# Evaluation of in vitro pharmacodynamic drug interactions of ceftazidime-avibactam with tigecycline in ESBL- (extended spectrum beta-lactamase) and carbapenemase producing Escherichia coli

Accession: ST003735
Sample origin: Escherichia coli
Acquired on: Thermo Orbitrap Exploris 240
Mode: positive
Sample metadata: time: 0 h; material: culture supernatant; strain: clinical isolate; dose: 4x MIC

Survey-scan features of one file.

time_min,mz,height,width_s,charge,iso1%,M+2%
8.57,351.1660,7.0e5,7,1,17,-
8.58,86.0963,6.4e6,4,-,-,-
8.58,298.1370,3.1e6,7,1,12,-
8.58,403.1755,1.0e6,8,1,17,-
8.58,194.1021,9.3e5,7,-,-,-
8.58,287.1033,7.3e5,5,-,-,-
8.58,364.1977,6.0e5,7,1,27,-
8.58,434.1918,5.7e5,6,1,19,-
8.58,373.1479,5.7e5,6,1,21,-
8.60,289.0904,1.1e6,11,-,-,-
8.60,386.1919,7.8e5,7,-,-,-
8.63,150.0581,4.3e6,14,-,-,-
8.63,268.1265,9.8e5,6,-,-,-
8.63,241.1157,8.6e5,6,-,-,-
8.63,317.1816,7.9e5,7,1,14,-
8.63,228.1704,7.2e5,31,1,17,-
8.63,325.1478,6.9e5,6,-,-,-
8.63,436.1798,6.4e5,10,-,-,-
8.65,295.1284,6.4e6,6,1,14,-
8.65,166.0861,6.2e6,17,-,-,-
8.65,120.0806,1.6e6,22,-,-,-
8.65,317.1104,1.2e6,6,-,-,-
8.65,458.3332,9.7e5,10,1,24,-
8.65,681.3554,5.7e5,11,1,33,-
8.66,703.3374,6.2e5,8,1,46,-
8.68,277.1179,6.0e5,5,-,-,-
8.71,401.2867,4.4e6,12,1,20,-
8.72,167.0894,7.0e5,34,-,-,-
8.74,459.2556,1.0e6,14,1,16,-
8.74,223.1551,7.1e5,13,-,-,-
8.74,100.0755,6.0e5,36,-,-,-
8.75,237.0901,4.9e6,11,1,10,5
8.75,270.1577,2.2e6,11,-,-,-
8.75,445.2289,8.0e5,19,1,22,-
8.75,217.1544,7.0e5,33,-,-,-
8.75,232.1734,6.9e5,39,-,-,-
8.77,116.0720,1.1e6,7,-,-,-
8.77,133.0316,9.7e5,24,-,-,-
8.77,110.0703,6.9e5,11,-,-,-
8.78,364.1612,1.9e6,9,1,21,-
8.78,132.0765,1.8e6,3,-,-,-
8.78,269.1700,1.3e6,15,-,-,-
8.78,269.1678,1.1e6,17,-,-,-
8.80,332.1812,2.9e6,5,1,14,-
8.80,276.1372,1.8e6,10,1,12,-
8.80,269.1528,1.1e6,3,-,-,-
8.80,391.2370,7.8e5,9,1,24,-
8.82,201.1232,1.9e6,8,-,-,-
8.82,354.1630,1.1e6,6,1,16,-
8.82,268.1266,1.1e6,6,-,-,-
8.82,241.1155,7.5e5,7,-,-,-
8.82,409.1713,6.2e5,10,-,-,-
8.82,227.6547,5.6e5,25,-,-,-
8.83,150.0581,4.2e6,15,-,-,-
8.83,260.1602,3.2e6,6,1,14,-
8.83,366.1629,2.5e6,5,1,20,-
8.83,226.1548,1.0e6,46,1,15,-
8.83,282.1421,9.6e5,7,-,-,-
8.83,346.1968,8.5e5,8,-,-,-
8.83,424.2072,7.2e5,6,-,-,-
8.85,275.2074,4.1e6,34,1,15,-
8.85,415.1618,2.0e6,11,1,17,-
8.85,86.0599,1.1e6,8,-,-,-
8.85,216.1340,9.4e5,9,-,-,-
8.85,246.1444,9.4e5,11,-,-,-
8.85,145.0969,7.7e5,7,-,-,-
8.86,269.1105,1.9e6,7,-,-,-
8.86,197.0894,1.5e6,8,-,-,-
8.88,414.1979,6.0e6,10,1,18,3
8.88,393.1799,3.7e6,11,1,18,7
8.88,120.0806,1.5e6,13,-,-,-
8.88,192.0864,1.3e6,8,-,-,-
8.88,285.1666,1.3e6,7,1,19,-
8.88,289.1867,8.9e5,15,1,17,-
8.88,423.2709,8.2e5,9,1,28,-
8.89,370.2081,1.7e6,11,1,24,-
8.89,339.1658,1.3e6,21,1,23,-
8.89,233.1494,8.3e5,32,-,-,-
8.89,245.1374,6.5e5,8,-,-,-
8.89,431.2496,6.5e5,12,-,-,-
8.89,558.2872,6.0e5,8,-,-,-
8.91,104.0704,5.9e6,4,-,-,-
8.91,159.1126,2.0e6,6,1,9,-
8.91,348.1761,1.6e6,12,-,-,-
8.91,281.1128,1.2e6,10,1,16,-
8.91,182.0810,1.1e6,35,-,-,-
8.91,272.1602,9.3e5,8,-,-,-
8.91,410.1918,8.5e5,12,-,-,-
8.91,370.1580,6.6e5,11,-,-,-
8.91,74.0599,5.9e5,31,-,-,-
8.92,227.1000,4.4e6,6,1,6,-
8.92,317.1815,1.0e6,9,-,-,-
8.92,426.2454,7.5e5,11,-,-,-
8.92,541.3447,6.9e5,8,1,26,-
8.92,299.1000,6.5e5,5,-,-,-
8.94,511.2366,1.3e6,5,-,-,-
8.94,543.2630,9.4e5,10,-,-,-
8.96,488.2861,3.0e6,15,1,31,-
8.96,559.3804,2.6e6,8,1,33,-
8.96,332.1812,1.8e6,7,-,-,-
8.96,354.1631,1.0e6,5,-,-,-
8.96,94.0619,8.3e5,9,-,-,-
8.96,465.2063,6.5e5,13,-,-,-
8.97,251.1406,3.3e6,12,1,12,-
8.97,337.1478,2.1e6,16,1,19,-
8.97,176.0915,1.6e6,7,-,-,-
8.97,384.1742,1.2e6,30,-,-,-
8.97,235.1188,6.0e5,20,-,-,-
8.99,74.0599,4.7e6,4,-,-,-
8.99,122.0757,2.9e6,10,-,-,-
8.99,361.2715,1.7e6,15,-,-,-
8.99,373.2804,1.3e6,27,-,-,-
8.99,261.0901,8.2e5,15,-,-,-
8.99,291.0972,6.8e5,10,-,-,-
8.99,225.1265,5.6e5,12,-,-,-
9.00,124.0875,1.0e6,9,-,-,-
9.00,250.1444,8.3e5,11,-,-,-
9.00,539.2816,7.3e5,12,-,-,-
9.00,216.1419,5.9e5,58,-,-,-
9.02,381.2468,5.9e6,8,1,27,-
9.02,424.2073,2.1e6,6,-,-,-
9.02,519.2291,1.7e6,4,-,-,-
9.02,360.2622,1.2e6,3,-,-,-
9.02,603.2544,9.6e5,8,-,-,-
9.03,105.0738,6.0e6,10,-,-,-
9.03,123.0779,5.9e6,12,-,-,-
9.03,521.2811,5.4e6,5,1,17,-
9.03,443.2242,1.8e6,8,1,32,-
9.03,87.0439,1.2e6,12,-,-,-
9.03,393.2492,1.1e6,15,-,-,-
9.03,144.0629,7.0e5,10,-,-,-
9.03,296.0661,6.7e5,7,-,-,-
9.03,341.1220,6.2e5,11,-,-,-
9.05,104.0718,2.8e6,5,1,14,19
9.05,305.1082,7.3e5,10,-,-,-
9.05,84.0806,6.4e5,24,-,-,-
9.05,262.1411,6.1e5,10,-,-,-
9.05,477.2547,5.9e5,7,-,-,-
9.06,362.1918,6.0e6,20,1,15,-
9.06,489.2548,3.3e6,7,1,33,-
9.06,334.1394,1.9e6,9,-,-,-
9.06,575.3025,1.2e6,13,-,-,-
9.06,148.0602,7.7e5,15,-,-,-
9.08,122.0858,4.1e6,7,-,-,-
9.08,386.1918,2.2e6,7,-,-,-
9.08,122.0911,1.9e6,6,-,-,-
9.08,336.1913,1.6e6,11,-,-,-
9.08,103.0582,8.4e5,11,-,-,-
9.08,263.1386,8.3e5,105,-,-,-
9.08,342.2018,7.6e5,6,-,-,-
9.08,622.3282,7.4e5,11,-,-,-
9.08,442.2290,6.9e5,11,-,-,-
9.10,122.0995,4.4e6,7,-,-,-
9.10,244.1290,1.6e6,12,-,-,-
9.10,228.4164,1.4e6,12,-,-,-
9.10,421.2552,1.4e6,9,-,-,-
9.10,193.1314,1.0e6,10,-,-,-
9.10,249.1251,5.7e5,7,-,-,-
9.11,308.1237,1.8e6,10,-,-,-
9.11,531.2765,1.3e6,5,-,-,-
9.11,84.0442,1.1e6,7,-,-,-
9.11,505.2321,9.5e5,12,-,-,-
9.11,199.1075,6.6e5,7,-,-,-
9.13,122.0635,1.9e6,6,-,-,-
9.13,70.0638,7.0e5,11,-,-,-
9.14,70.0650,5.4e6,7,-,-,-
9.14,414.1979,2.7e6,9,1,18,-
9.14,473.2350,1.4e6,8,-,-,-
9.14,218.1153,9.6e5,5,-,-,-
9.14,122.1026,8.5e5,13,-,-,-
9.14,596.3028,8.4e5,16,-,-,-
9.14,556.2715,8.2e5,8,-,-,-
9.14,176.1028,7.9e5,13,-,-,-
9.14,495.2168,6.6e5,4,-,-,-
9.14,184.0715,6.4e5,9,-,-,-
9.14,148.0774,6.0e5,27,-,-,-
9.16,301.1503,2.3e6,9,-,-,-
9.16,124.0789,1.1e6,11,-,-,-
9.16,409.1713,8.9e5,7,-,-,-
9.16,367.1585,5.8e5,14,-,-,-
9.17,424.2075,2.1e6,5,1,26,-
9.17,217.1291,1.7e6,12,-,-,-
9.17,359.1921,1.6e6,10,-,-,-
9.17,283.1397,1.6e6,10,-,-,-
9.17,304.2994,8.2e5,150,1,31,-
9.17,189.0868,6.0e5,19,-,-,-
9.17,428.2137,5.7e5,12,-,-,-
9.17,381.1743,5.7e5,14,-,-,-
9.19,332.1812,2.0e6,7,1,21,-
9.19,134.0810,2.0e6,16,-,-,-
9.19,287.1032,1.2e6,16,-,-,-
9.19,306.1656,9.8e5,9,-,-,-
9.20,86.0599,1.1e6,19,-,-,-
9.22,521.2810,3.2e6,5,1,24,-
9.22,368.2288,2.2e6,11,1,17,-
9.22,262.1414,9.0e5,5,-,-,-
9.22,543.2632,6.3e5,5,-,-,-
9.24,237.0901,1.7e6,10,-,-,-
9.24,626.3052,6.2e5,5,-,-,-
9.25,475.2392,2.9e6,13,1,21,-
9.25,318.1655,1.6e6,18,1,19,-
9.25,123.0779,9.5e5,10,-,-,-
9.27,283.1287,4.1e6,5,1,13,-
9.27,357.1765,3.6e6,13,1,16,-
9.27,322.1427,2.9e6,14,1,14,6
9.27,589.3658,2.5e6,12,1,31,-
9.28,334.1393,1.8e6,7,-,-,-
9.28,349.1503,1.8e6,7,1,18,-
9.28,122.0847,1.6e6,8,-,-,-
9.28,487.2504,1.1e6,12,1,28,-
9.28,271.1510,6.8e5,7,-,-,-
9.30,502.3341,4.7e6,9,1,26,5
9.30,239.1024,2.2e6,7,1,15,-
9.30,146.0810,1.2e6,24,-,-,-
9.30,345.1877,9.1e5,8,1,20,-
9.30,455.2245,7.0e5,11,1,25,-
9.31,403.1754,2.7e6,7,1,16,-
9.31,287.1168,6.2e5,8,-,-,-
9.33,386.1918,2.9e6,10,1,22,19
9.33,120.0806,1.6e6,76,-,-,-
9.33,398.2393,7.2e5,19,1,23,-
9.34,383.2033,1.2e6,10,-,-,-
9.34,222.0758,6.5e5,6,-,-,-
9.34,342.2020,5.9e5,7,-,-,-
9.36,460.3124,9.3e5,25,1,25,-
9.36,724.3724,8.9e5,10,1,40,-
9.36,325.1502,8.2e5,14,-,-,-
9.37,388.1508,2.8e6,12,1,15,5
9.37,199.1075,1.6e6,10,-,-,-
9.37,444.3175,1.6e6,9,1,24,-
9.37,183.1126,1.2e6,6,-,-,-
9.37,269.1102,8.7e5,5,-,-,-
9.39,182.0922,5.1e6,11,1,8,-
9.39,581.2952,8.1e5,7,1,43,-
9.39,685.3502,6.3e5,8,1,37,-
9.41,289.0903,9.3e5,9,-,-,-
9.41,482.2350,6.0e5,7,-,-,-
9.41,74.0235,5.8e5,6,-,-,-
9.42,332.3307,1.3e6,149,-,-,-
9.42,268.1054,5.8e5,6,-,-,-
9.44,249.0980,1.4e6,10,-,-,-
9.44,198.1235,7.5e5,14,-,-,-
9.44,408.1850,5.8e5,8,-,-,-
9.45,386.2030,1.6e6,11,1,23,-
9.45,149.0265,1.5e6,13,-,-,-
9.45,303.1448,1.2e6,8,-,-,-
9.45,188.0350,1.1e6,8,-,-,-
9.45,287.1478,9.2e5,8,-,-,-
9.47,74.0599,3.5e6,6,-,-,-
9.47,265.1292,2.7e6,10,1,12,-
9.47,467.2607,1.3e6,8,1,23,-
9.47,487.2028,1.0e6,5,1,22,-
9.47,74.0235,8.5e5,10,-,-,-
9.47,538.2137,8.4e5,8,1,27,-
9.48,393.2492,3.5e6,9,1,22,-
9.48,75.0261,9.2e5,13,-,-,-
9.48,456.3176,8.1e5,14,-,-,-
9.48,476.2822,7.3e5,9,1,21,-
9.50,174.0952,5.1e6,11,1,3,2
9.50,279.1448,4.4e6,11,1,13,-
9.50,431.2132,1.7e6,18,-,-,-
9.50,304.1499,1.7e6,7,1,14,-
9.50,487.2394,8.5e5,14,1,18,-
9.50,174.0889,6.4e5,6,-,-,-
9.51,345.1765,2.6e6,9,1,19,-
9.53,222.0758,7.4e5,6,-,-,-
9.54,440.2247,1.7e6,8,1,21,29
9.54,368.1924,1.6e6,7,1,18,-
9.54,183.1126,1.3e6,6,-,-,-
9.54,506.2967,1.1e6,19,-,-,-
9.54,269.1105,6.4e5,6,-,-,-
9.54,375.1693,6.2e5,8,1,28,-
9.56,261.0901,5.7e6,6,1,10,4
9.56,642.3082,8.6e5,9,-,-,-
9.56,412.1822,5.9e5,8,-,-,-
9.58,449.2139,2.9e6,7,1,24,-
9.58,301.0825,1.1e6,11,1,14,-
9.59,189.1232,2.4e6,44,-,-,-
9.59,373.2554,2.3e6,11,1,19,-
9.59,487.2030,7.7e5,10,1,22,-
9.59,315.1772,6.7e5,8,-,-,-
9.59,276.1550,5.8e5,12,-,-,-
9.59,315.0676,5.6e5,7,-,-,-
9.61,244.1290,3.8e6,12,1,13,-
9.61,465.2009,3.4e6,11,1,24,-
9.61,495.2556,8.7e5,14,-,-,-
9.61,652.2928,7.4e5,9,1,25,-
9.61,459.2446,7.3e5,10,-,-,-
9.62,558.2874,2.7e6,9,1,24,7
9.62,180.0865,1.7e6,7,1,8,-
9.62,302.1819,1.6e6,9,1,12,-
9.62,362.1919,1.2e6,9,1,18,-
9.64,86.0963,5.6e6,13,-,-,-
9.64,736.3611,2.7e6,15,1,39,12
9.64,303.1295,6.6e5,8,-,-,-
9.64,253.0930,5.9e5,7,-,-,-
9.65,72.0806,6.2e6,6,-,-,-
9.65,150.0581,4.6e6,9,-,-,-
9.65,265.0850,1.4e6,7,1,14,-
9.65,133.0316,1.0e6,110,-,-,-
9.65,721.3139,7.9e5,10,1,33,-
9.67,543.2765,9.5e5,12,1,19,-
9.67,408.1795,6.1e5,9,-,-,-
9.67,350.1377,5.9e5,13,-,-,-
9.68,239.1024,2.4e6,7,1,15,-
9.68,488.2346,1.2e6,7,1,16,-
9.68,656.3236,7.8e5,11,1,33,-
9.68,450.1865,6.5e5,7,1,30,-
9.68,380.1483,5.7e5,10,-,-,-
9.70,355.1972,2.2e6,12,1,20,-
9.70,289.1503,7.3e5,10,-,-,-
9.70,227.1389,5.8e5,18,-,-,-
9.71,76.0391,1.7e6,4,-,-,-
9.73,72.0806,6.6e6,8,-,-,-
9.73,244.1654,1.7e6,16,1,16,-
9.73,416.2137,1.1e6,10,1,21,-
9.73,529.2498,7.5e5,10,1,27,-
9.74,318.1656,3.6e6,17,1,16,-
9.74,501.3137,8.5e5,10,1,23,-
9.74,575.3024,7.5e5,4,-,-,-
9.76,340.1866,3.4e6,9,1,20,-
9.76,241.1181,1.0e6,7,-,-,-
9.76,384.1761,9.4e5,11,1,24,-
9.76,342.1656,6.1e5,21,-,-,-
9.77,203.1137,1.9e6,6,-,-,-
9.77,267.1085,1.3e6,7,1,15,30
9.77,206.1021,1.3e6,8,1,11,-
9.77,259.1420,9.3e5,8,-,-,-
9.77,487.2027,7.7e5,5,-,-,-
9.77,560.3029,6.1e5,5,-,-,-
9.79,287.1710,4.3e6,10,-,-,-
9.79,553.8005,1.9e6,22,2,58,-
9.79,328.1976,1.9e6,6,1,18,-
9.79,331.1721,1.7e6,6,1,15,-
9.79,192.0865,1.7e6,20,-,-,-
9.79,430.1927,6.4e5,8,-,-,-
9.81,70.0650,4.9e6,6,-,-,-
9.81,357.1877,2.5e6,6,1,12,-
9.81,427.1818,1.0e6,7,1,20,-
9.81,301.1503,7.9e5,7,-,-,-
9.81,311.1346,7.8e5,9,-,-,-
9.81,630.3084,7.0e5,6,-,-,-
9.82,288.2027,3.6e6,8,1,12,-
9.82,203.1024,2.2e6,8,-,-,-
9.82,274.1395,1.1e6,10,-,-,-
9.82,269.1509,9.3e5,10,-,-,-
9.82,243.1449,8.3e5,15,-,-,-
9.84,511.2504,3.7e6,34,1,27,-
9.84,246.1446,2.7e6,10,-,-,-
9.84,298.1869,1.9e6,13,1,20,-
9.84,303.1659,1.7e6,9,-,-,-
9.84,304.1499,1.3e6,8,1,18,-
9.84,536.3184,1.2e6,10,1,38,-
9.84,275.1235,7.7e5,10,-,-,-
9.84,129.0656,5.9e5,7,-,-,-
9.85,626.3130,1.1e6,15,1,39,-
9.85,598.3186,1.0e6,10,1,34,-
9.85,617.3605,8.5e5,9,-,-,-
9.85,288.1742,5.9e5,9,-,-,-
9.85,287.1346,5.8e5,11,-,-,-
9.87,86.0963,5.3e6,24,-,-,-
9.87,465.2009,2.5e6,10,1,22,-
9.87,616.2927,1.6e6,8,1,27,-
9.87,486.2552,6.3e5,7,-,-,-
9.88,334.1605,4.8e6,9,1,12,-
9.88,201.1231,7.5e5,11,-,-,-
9.90,265.0851,3.8e6,8,1,11,7
9.90,74.0599,2.0e6,11,-,-,-
9.90,261.1443,1.0e6,17,-,-,-
9.90,410.1917,6.8e5,9,1,26,-
9.90,478.1927,6.4e5,7,-,-,-
9.91,118.0861,5.7e6,24,-,-,-
9.91,473.1873,6.9e5,15,1,21,-
9.91,115.0864,6.3e5,107,-,-,-
9.93,104.0705,4.9e6,15,-,-,-
9.93,376.1711,3.3e6,9,1,15,-
9.93,287.1478,1.4e6,8,-,-,-
9.93,274.1758,1.3e6,20,1,17,-
9.93,370.1581,1.0e6,11,-,-,-
9.93,217.1545,7.7e5,113,-,-,-
9.96,390.1867,3.0e6,10,1,18,-
9.96,76.0391,2.7e6,3,-,-,-
9.96,483.2556,1.9e6,11,1,28,-
9.96,468.2083,1.7e6,8,1,23,-
9.96,437.2503,1.1e6,8,1,31,-
9.98,186.1236,3.9e6,9,2,22,-
9.98,161.0919,3.7e6,13,1,6,-
9.98,291.1423,1.8e6,8,1,18,-
9.98,408.1762,1.7e6,9,1,20,-
9.98,167.0894,8.1e5,108,-,-,-
9.98,488.3074,7.5e5,10,-,-,-
9.99,269.1103,2.1e6,8,1,13,-
9.99,269.1728,7.0e5,7,-,-,-
10.01,423.2598,5.4e6,13,1,23,5
10.02,170.0922,1.8e6,19,-,-,-
10.02,284.1713,1.6e6,9,1,16,-
10.04,166.0861,6.6e6,233,-,-,-
10.04,120.0653,6.3e6,41,-,-,-
10.04,90.0548,5.8e6,8,-,-,-
10.05,72.0806,4.9e6,21,1,6,-
